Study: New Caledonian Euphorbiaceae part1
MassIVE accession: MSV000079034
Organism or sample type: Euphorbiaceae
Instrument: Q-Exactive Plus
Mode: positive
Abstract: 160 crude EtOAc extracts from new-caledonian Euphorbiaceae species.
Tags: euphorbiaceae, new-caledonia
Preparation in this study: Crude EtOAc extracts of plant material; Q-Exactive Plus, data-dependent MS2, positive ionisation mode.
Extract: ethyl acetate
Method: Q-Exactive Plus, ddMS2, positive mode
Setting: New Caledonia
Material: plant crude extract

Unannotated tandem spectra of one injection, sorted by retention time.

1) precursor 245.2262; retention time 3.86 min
# M/Z rel_int
81.0703 390
95.0859 457
97.1015 517
107.0856 343
135.1166 333
149.1324 1000
163.1479 887
175.1479 392
189.1635 421
245.2260 608

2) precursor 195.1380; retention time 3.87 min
# M/Z rel_int
67.0548 577
79.0547 343
81.0339 544
81.0703 1000
93.0702 762
95.0859 564
107.0857 322
133.1011 381
135.1168 634
195.1378 292

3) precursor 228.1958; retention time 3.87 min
# M/Z rel_int
55.0549 192
67.0548 404
69.0704 234
81.0703 479
83.0860 397
95.0859 1000
97.1015 228
109.1014 731
119.0856 145
175.1480 211

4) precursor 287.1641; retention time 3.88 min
# M/Z rel_int
55.0549 229
83.0860 262
97.0650 216
135.0440 377
155.0854 928
175.0752 235
183.1167 1000
199.0753 210
223.1480 585
287.1637 430

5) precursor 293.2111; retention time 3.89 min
# M/Z rel_int
67.0548 183
71.0861 234
81.0703 177
93.0702 180
95.0495 384
95.0859 272
107.0857 161
137.0960 185
151.1116 1000
293.2107 577

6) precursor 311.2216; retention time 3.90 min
# M/Z rel_int
55.0549 281
67.0548 681
71.0860 1000
81.0703 474
93.0703 402
95.0859 508
99.0807 536
109.1013 752
139.1117 747
151.1118 516

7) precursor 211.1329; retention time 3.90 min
# M/Z rel_int
55.0549 260
67.0548 261
79.0547 256
81.0340 1000
81.0704 347
83.0496 463
83.0860 452
91.0546 275
95.0495 362
119.0857 234

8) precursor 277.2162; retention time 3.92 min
# M/Z rel_int
67.0548 669
81.0703 941
93.0703 1000
95.0858 744
107.0857 797
121.1014 893
133.1010 692
135.1167 724
147.1169 635
217.1953 605

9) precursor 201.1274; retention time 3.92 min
# M/Z rel_int
131.0856 103
145.1011 134
155.9745 26
157.1011 43
159.0803 46
159.1167 78
173.0961 216
173.1321 76
183.1166 34
201.1273 1000

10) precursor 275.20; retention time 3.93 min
# M/Z rel_int
67.0549 322
81.0704 354
91.0546 440
105.0702 792
107.0857 350
119.0857 749
133.1012 955
145.1009 315
147.1168 783
275.2004 1000

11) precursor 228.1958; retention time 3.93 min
# M/Z rel_int
55.0549 200
67.0548 323
69.0705 242
81.0703 466
83.0860 440
95.0859 1000
97.1015 222
109.1014 653
119.0857 131
175.1482 191

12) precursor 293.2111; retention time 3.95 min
# M/Z rel_int
67.0548 175
71.0861 260
81.0703 186
93.0703 174
95.0495 363
95.0858 283
107.0857 148
109.1013 147
151.1116 1000
293.2108 566

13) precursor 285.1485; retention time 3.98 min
# M/Z rel_int
99.0807 67
171.0802 1000
172.0835 101
197.0958 84
197.1321 144
215.0701 232
221.1320 99
239.1428 519
240.1462 84
241.1586 102

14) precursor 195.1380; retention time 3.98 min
# M/Z rel_int
67.0548 499
79.0547 337
81.0339 345
81.0703 1000
93.0702 832
95.0859 501
107.0856 322
133.1011 492
135.1167 689
195.1378 307

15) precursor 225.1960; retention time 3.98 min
# M/Z rel_int
61.0402 92
83.0859 121
100.1123 821
101.1156 45
143.1178 179
225.1959 1000

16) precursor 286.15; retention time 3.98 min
# M/Z rel_int
99.0808 71
171.0802 1000
172.0836 220
187.1115 79
197.1324 130
215.0701 189
221.1322 99
239.1428 446
240.1461 148
241.1586 233

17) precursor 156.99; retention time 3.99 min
# M/Z rel_int
74.9380 309
78.9974 104
92.9484 95
97.0079 282
102.0916 114
106.9921 608
115.9642 1000
125.0025 955
126.9556 53
133.9745 222

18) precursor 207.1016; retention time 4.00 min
# M/Z rel_int
107.0493 157
133.0648 51
147.0440 236
151.0389 551
161.0960 1000
162.0994 99
189.0909 483
190.0942 52
207.1015 642

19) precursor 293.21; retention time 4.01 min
# M/Z rel_int
67.0547 539
71.0861 503
81.0704 764
93.0703 570
95.0495 816
95.0858 653
107.0856 560
137.0960 590
151.1116 1000
293.2097 983

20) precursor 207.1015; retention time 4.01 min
# M/Z rel_int
107.0493 183
133.0648 65
147.0439 240
151.0388 582
152.0422 103
161.0959 1000
162.0993 268
189.0908 429
190.0941 147
207.1014 576

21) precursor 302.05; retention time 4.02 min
# M/Z rel_int
218.9736 78
236.9845 64
243.0086 41
261.0206 907
262.0237 98
279.0311 1000
280.0342 104
297.0418 424
298.0451 56

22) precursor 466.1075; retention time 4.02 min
# M/Z rel_int
261.0203 140
376.0022 234
401.0467 456
402.0500 134
405.0417 524
419.0572 284
423.0526 144
430.0860 1000
431.0894 232
448.0965 357

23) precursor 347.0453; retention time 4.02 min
# M/Z rel_int
179.9868 370
219.9817 1000
234.9683 520
237.9920 422
245.9966 542
252.9784 360
260.0130 822
283.0273 471
301.0373 503
306.0181 587

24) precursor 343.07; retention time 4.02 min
# M/Z rel_int
218.9742 43
240.2322 145
261.0206 541
262.0237 52
279.0312 1000
280.0342 132
297.0418 746
298.0457 73
302.0476 116
307.0273 78

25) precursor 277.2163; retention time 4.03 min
# M/Z rel_int
67.0549 566
79.0547 528
81.0704 766
93.0703 1000
95.0859 754
107.0858 896
121.1014 736
135.1168 677
149.1325 452
277.2158 705

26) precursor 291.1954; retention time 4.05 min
# M/Z rel_int
81.0703 690
105.0701 570
107.0857 584
109.0652 611
119.0855 780
131.0856 636
135.0802 1000
145.1011 630
147.0804 777
273.1851 518

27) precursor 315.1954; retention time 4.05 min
# M/Z rel_int
123.0804 558
169.1012 187
171.1167 155
175.1116 176
195.1163 174
197.1323 142
213.1276 234
255.1743 189
297.1848 332
315.1952 1000

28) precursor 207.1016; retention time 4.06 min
# M/Z rel_int
79.0547 79
91.0545 80
93.0703 285
107.0493 148
147.0439 223
147.1168 163
151.0389 485
161.0960 1000
189.0908 493
207.1014 554

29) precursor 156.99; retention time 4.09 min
# M/Z rel_int
74.9380 320
78.9974 96
92.9484 104
97.0078 277
102.0917 49
106.9921 638
115.9641 1000
125.0025 982
126.9554 55
133.9745 224

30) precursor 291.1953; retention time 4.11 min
# M/Z rel_int
57.0341 544
67.0548 552
79.0547 530
81.0703 772
97.1013 547
107.0857 524
119.0856 985
131.0856 618
145.1011 655
147.0803 1000

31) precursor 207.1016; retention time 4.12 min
# M/Z rel_int
93.0701 165
107.0494 167
115.9642 379
133.9742 100
147.0438 251
151.0388 559
161.0959 1000
184.9689 173
189.0908 448
207.1013 659

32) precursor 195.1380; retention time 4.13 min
# M/Z rel_int
67.0548 442
81.0339 520
81.0703 1000
90.9479 327
93.0702 753
95.0858 408
107.0856 378
118.9250 379
133.1012 334
135.1168 636

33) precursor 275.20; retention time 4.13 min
# M/Z rel_int
81.0704 378
91.0546 424
93.0706 373
105.0700 599
107.0856 360
119.0855 667
133.1013 916
145.1012 362
147.1168 675
275.1999 1000

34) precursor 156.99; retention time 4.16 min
# M/Z rel_int
74.9380 313
78.9975 101
92.9484 95
97.0079 286
106.9922 628
115.9642 1000
125.0025 956
126.9555 50
133.9745 220
142.0776 56

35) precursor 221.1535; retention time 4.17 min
# M/Z rel_int
79.0546 391
81.0703 492
93.0702 967
95.0495 461
95.0857 324
105.0701 312
107.0857 1000
119.0855 292
161.1322 542
221.1532 771

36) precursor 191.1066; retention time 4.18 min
# M/Z rel_int
105.9630 53
121.0649 194
121.1011 76
135.1164 88
145.1013 103
163.0753 147
163.1116 104
173.0958 84
176.0834 97
191.1065 1000

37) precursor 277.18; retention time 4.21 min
# M/Z rel_int
67.0548 280
79.0546 206
81.0703 424
93.0702 423
95.0858 298
107.0857 327
109.1014 165
121.1012 279
135.1167 251
137.0596 1000

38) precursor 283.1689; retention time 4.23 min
# M/Z rel_int
116.9720 28
121.0652 19
157.1012 19
169.1010 393
170.1043 42
171.0802 83
185.0958 86
199.1118 52
211.0542 19
283.1690 1000

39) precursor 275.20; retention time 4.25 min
# M/Z rel_int
81.0705 341
91.0545 376
93.0703 404
105.0700 676
107.0856 351
119.0856 567
121.1014 341
133.1012 753
147.1164 710
275.2001 1000

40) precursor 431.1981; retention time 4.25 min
# M/Z rel_int
195.0918 81
220.0867 1000
221.0904 99
237.1133 239
313.1444 517
314.1479 86
431.1976 860

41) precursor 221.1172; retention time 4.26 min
# M/Z rel_int
121.0648 76
133.0647 80
147.0805 61
159.0803 56
161.0595 432
161.0959 85
175.1115 1000
176.1149 112
203.1064 444
204.1099 56

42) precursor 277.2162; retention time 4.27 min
# M/Z rel_int
67.0549 540
79.0546 449
81.0703 688
93.0702 1000
95.0858 615
107.0857 602
121.1013 674
133.1011 395
135.1168 723
277.2148 514

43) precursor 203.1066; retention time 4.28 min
# M/Z rel_int
84.9601 120
95.0859 125
105.0701 144
133.0647 151
133.1011 147
147.1169 176
161.0596 420
161.0962 135
175.1116 1000
203.1066 386

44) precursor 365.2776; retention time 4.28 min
# M/Z rel_int
126.0526 896
240.2319 872
262.2144 370
307.2717 1000
308.2748 146
365.2773 118

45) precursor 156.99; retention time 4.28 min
# M/Z rel_int
74.9380 308
78.9975 78
92.9484 101
97.0079 235
106.9922 531
115.9642 1000
125.0025 784
133.9746 227

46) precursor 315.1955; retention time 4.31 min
# M/Z rel_int
121.1012 129
123.1170 176
135.0809 84
147.0805 82
163.0752 823
165.1273 1000
189.0908 314
229.1222 141
297.1852 90
315.1943 99

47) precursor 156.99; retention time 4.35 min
# M/Z rel_int
74.9380 294
78.9975 80
92.9485 105
97.0079 246
106.9922 511
115.9642 1000
125.0025 808
133.9746 228

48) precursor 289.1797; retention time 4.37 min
# M/Z rel_int
137.0597 217
163.0752 380
177.0909 368
189.0906 174
191.1067 197
201.0907 260
203.1065 1000
242.2474 245
271.1687 165
289.1786 232

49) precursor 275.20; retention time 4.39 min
# M/Z rel_int
67.0548 340
91.0546 332
93.0702 357
105.0701 641
107.0493 339
119.0856 590
133.1011 595
147.1166 524
149.0959 436
275.2000 1000

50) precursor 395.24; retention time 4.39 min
# M/Z rel_int
98.0967 1000
182.1538 155
235.1302 63
311.1169 453
312.1194 70
335.2188 83

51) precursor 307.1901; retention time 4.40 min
# M/Z rel_int
69.0705 765
81.0703 992
93.0702 507
95.0860 521
119.0855 542
133.1011 451
135.0802 462
145.1010 574
289.1788 471
307.1896 1000

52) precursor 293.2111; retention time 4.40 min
# M/Z rel_int
55.0549 555
57.0706 566
67.0548 598
81.0703 564
95.0495 934
107.0494 588
107.0858 557
137.0960 1000
149.0960 815
211.1116 629

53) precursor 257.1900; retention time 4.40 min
# M/Z rel_int
121.1013 746
145.1011 184
157.1013 243
159.1166 194
171.0803 1000
171.1168 163
173.1325 258
187.1117 188
199.1478 334
257.1898 567

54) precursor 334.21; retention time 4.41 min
# M/Z rel_int
81.0702 963
95.0858 986
107.0857 710
109.0648 1000
109.1015 748
110.0607 659
119.0859 685
121.1010 802
133.1012 745
135.0800 661

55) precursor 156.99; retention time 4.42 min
# M/Z rel_int
74.9380 296
78.9975 80
92.9484 88
97.0079 222
106.9922 479
115.9642 1000
125.0026 759
133.9746 218

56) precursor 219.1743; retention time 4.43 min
# M/Z rel_int
81.0704 28
109.1014 55
121.1012 20
133.1010 20
145.1010 34
150.9509 26
201.1632 31
203.1430 217
204.1460 32
219.1741 1000

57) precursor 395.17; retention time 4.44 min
# M/Z rel_int
98.0967 1000
182.1536 139
195.0990 57
311.1170 488
312.1197 49

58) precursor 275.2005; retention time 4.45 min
# M/Z rel_int
81.0703 446
91.0545 410
93.0702 445
105.0700 694
107.0856 448
119.0857 647
133.1011 624
145.1009 370
147.1167 671
275.2005 1000

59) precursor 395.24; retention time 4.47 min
# M/Z rel_int
98.0966 1000
99.0998 52
182.1537 179
195.0991 74
311.1166 523
312.1178 64

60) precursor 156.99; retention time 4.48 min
# M/Z rel_int
74.9380 304
78.9975 74
92.9484 100
97.0078 204
106.9921 458
115.9641 1000
125.0025 724
133.9745 222

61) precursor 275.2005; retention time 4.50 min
# M/Z rel_int
71.0861 545
95.0858 445
105.0700 535
107.0493 428
119.0856 490
133.1012 608
147.1167 436
159.1167 725
161.0961 505
275.2004 1000

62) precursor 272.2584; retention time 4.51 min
# M/Z rel_int
57.0705 155
58.0658 337
71.0861 104
85.1016 46
104.0709 568
272.2582 1000

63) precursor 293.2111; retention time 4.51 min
# M/Z rel_int
67.0548 456
71.0861 587
81.0704 437
93.0702 476
95.0495 430
95.0859 536
107.0494 453
151.1116 1000
163.1116 422
177.1272 339

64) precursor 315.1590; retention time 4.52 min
# M/Z rel_int
95.0859 179
173.0960 179
175.0753 223
199.0753 305
203.1065 125
215.1065 137
227.1426 207
269.1534 1000
270.1568 144
315.1589 562

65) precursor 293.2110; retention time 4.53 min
# M/Z rel_int
67.0548 198
71.0861 354
81.0703 221
93.0702 211
95.0495 375
95.0858 214
99.0808 173
151.1116 1000
163.1116 228
177.1272 219

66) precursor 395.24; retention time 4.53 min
# M/Z rel_int
98.0967 1000
182.1536 167
195.0992 111
311.1168 488
312.1192 50
335.2195 95
395.2398 119

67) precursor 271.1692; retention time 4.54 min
# M/Z rel_int
83.0495 49
97.0651 130
104.0708 45
145.1011 91
159.0803 110
169.1010 267
185.0960 46
211.1477 56
213.1271 56
271.1689 1000

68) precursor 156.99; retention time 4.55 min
# M/Z rel_int
74.9381 279
78.9975 65
92.9484 98
97.0079 202
106.9922 404
115.9642 1000
125.0026 634
133.9746 222

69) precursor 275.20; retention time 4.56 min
# M/Z rel_int
81.0703 312
91.0546 413
93.0703 300
105.0702 728
107.0858 306
119.0857 594
131.0855 275
133.1012 1000
147.1169 552
275.2005 802

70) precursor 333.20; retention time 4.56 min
# M/Z rel_int
64.0545 485
64.0581 204
93.0707 52
109.1018 66
123.0051 55
233.1146 114
245.1518 201
333.2037 1000

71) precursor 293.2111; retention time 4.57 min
# M/Z rel_int
55.0549 403
67.0548 513
69.0704 372
81.0703 572
83.0859 382
93.0702 455
95.0495 862
95.0858 561
107.0857 488
151.1116 1000

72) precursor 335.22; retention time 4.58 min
# M/Z rel_int
67.0548 87
69.0703 49
81.0704 52
95.0858 54
119.0857 49
123.1176 55
210.7721 46
220.1221 49
307.2790 50
335.2194 1000

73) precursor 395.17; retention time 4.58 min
# M/Z rel_int
64.8860 57
98.0968 1000
182.1539 189
195.0993 83
311.1170 526
312.1196 55
335.2173 44

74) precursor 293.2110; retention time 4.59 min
# M/Z rel_int
67.0549 337
79.0547 299
81.0703 346
93.0702 298
95.0495 1000
95.0858 384
107.0858 406
151.1116 695
163.1116 387
293.2102 355

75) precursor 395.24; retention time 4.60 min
# M/Z rel_int
98.0967 1000
182.1539 163
195.0995 69
311.1167 511
312.1190 58

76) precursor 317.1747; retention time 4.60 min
# M/Z rel_int
60.0450 168
64.0914 104
69.0705 86
189.0906 75
201.0908 1000
202.0944 93
215.1065 74
225.1272 282
239.1427 374
243.1012 312

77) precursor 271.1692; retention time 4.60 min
# M/Z rel_int
83.0495 50
97.0651 112
145.1011 96
159.0804 113
169.1010 236
185.0959 50
211.1123 41
211.1478 57
213.1269 54
271.1690 1000

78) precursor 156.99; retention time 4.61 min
# M/Z rel_int
74.9380 302
78.9975 69
92.9484 105
97.0079 204
106.9922 439
115.9642 1000
125.0025 655
133.9745 221

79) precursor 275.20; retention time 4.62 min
# M/Z rel_int
81.0703 345
91.0546 333
95.0859 316
105.0701 626
119.0856 674
133.1011 691
147.1167 593
159.1167 292
201.0908 1000
275.2002 781

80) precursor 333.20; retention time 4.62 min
# M/Z rel_int
79.0544 54
81.0705 60
90.9017 52
105.0700 63
215.1275 79
277.7053 62
333.2029 1000

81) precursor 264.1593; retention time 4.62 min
# M/Z rel_int
57.0705 154
93.0337 43
95.0494 195
111.0442 108
123.0441 922
124.0472 47
149.0232 221
166.0497 1000
167.0534 56
264.1589 155

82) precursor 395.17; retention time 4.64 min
# M/Z rel_int
98.0967 1000
99.1000 44
182.1538 158
311.1168 491
312.1199 53

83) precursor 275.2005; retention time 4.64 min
# M/Z rel_int
81.0703 634
91.0546 515
93.0702 601
95.0858 487
105.0701 839
107.0858 478
119.0856 848
133.1011 1000
147.1167 765
275.2002 759

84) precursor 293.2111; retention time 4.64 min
# M/Z rel_int
67.0548 415
69.0705 350
81.0704 1000
93.0702 378
95.0496 435
95.0859 453
105.0702 353
109.0650 347
119.0858 438
133.1011 350

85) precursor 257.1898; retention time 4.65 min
# M/Z rel_int
131.0855 632
145.1010 1000
157.1013 524
159.1168 669
161.0961 566
171.1168 482
173.0961 887
185.1321 416
187.1117 602
257.1901 922

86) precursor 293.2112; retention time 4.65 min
# M/Z rel_int
55.0549 383
67.0548 598
81.0704 1000
93.0703 436
95.0494 460
95.0858 524
107.0858 428
119.0857 394
133.1011 387
137.0960 388

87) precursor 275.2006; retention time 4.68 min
# M/Z rel_int
81.0703 457
91.0546 493
93.0702 390
105.0701 793
107.0857 374
119.0856 765
131.0855 391
133.1011 1000
147.1167 697
275.2002 883

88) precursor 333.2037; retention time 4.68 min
# M/Z rel_int
76.1077 52
95.0857 63
185.1331 68
197.8863 59
283.0829 51
283.1317 75
286.8542 80
291.0887 53
333.2031 1000

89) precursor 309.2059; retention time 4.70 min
# M/Z rel_int
55.0550 92
71.0862 86
81.0703 151
93.0704 81
95.0859 143
109.0287 90
123.0805 152
161.0959 79
291.1949 148
309.2057 1000

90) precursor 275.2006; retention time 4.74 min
# M/Z rel_int
81.0703 441
91.0546 399
93.0702 353
95.0858 332
105.0701 733
107.0857 334
119.0856 693
133.1011 1000
147.1168 597
275.2003 771

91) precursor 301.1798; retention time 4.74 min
# M/Z rel_int
107.0858 79
121.0649 1000
135.0804 187
149.0597 396
173.0962 82
185.0961 81
199.1117 100
241.1583 137
255.1742 97
301.1796 463

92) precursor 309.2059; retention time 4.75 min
# M/Z rel_int
67.0548 118
71.0860 138
81.0704 271
93.0702 137
95.0860 212
99.0807 151
121.1014 127
193.1219 112
291.1953 464
309.2057 1000

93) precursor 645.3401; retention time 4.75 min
# M/Z rel_int
323.1613 47
327.1565 505
328.1603 51
341.1723 1000
342.1757 116
627.3248 46
645.3375 44

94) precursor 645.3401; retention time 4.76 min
# M/Z rel_int
323.1610 47
327.1566 505
328.1602 180
341.1724 1000
342.1757 357

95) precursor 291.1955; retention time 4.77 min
# M/Z rel_int
67.0549 216
79.0548 129
81.0704 158
93.0702 128
95.0860 185
109.0288 198
109.1016 126
119.0859 117
123.0806 117
291.1954 1000

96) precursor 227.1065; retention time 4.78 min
# M/Z rel_int
185.0961 1000
186.0997 128
199.1116 68
209.0961 44
212.1195 63
227.1068 654

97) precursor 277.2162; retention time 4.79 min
# M/Z rel_int
81.0704 291
93.0703 397
95.0859 372
97.0652 1000
107.0858 357
109.1014 390
121.1014 279
125.0598 658
135.1168 283
151.1118 478

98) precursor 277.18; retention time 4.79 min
# M/Z rel_int
67.0549 350
81.0704 354
93.0702 541
95.0860 402
97.0651 1000
107.0858 444
109.1014 409
121.1014 354
125.0598 700
151.1116 520

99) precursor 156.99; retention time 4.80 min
# M/Z rel_int
74.9381 279
78.9975 58
92.9485 102
97.0079 163
106.9922 367
115.9642 1000
125.0026 580
133.9747 245

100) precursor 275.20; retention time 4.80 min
# M/Z rel_int
81.0704 439
91.0546 449
95.0859 370
105.0701 917
119.0856 732
131.0854 407
133.1013 1000
145.1013 397
147.1168 664
275.2001 833
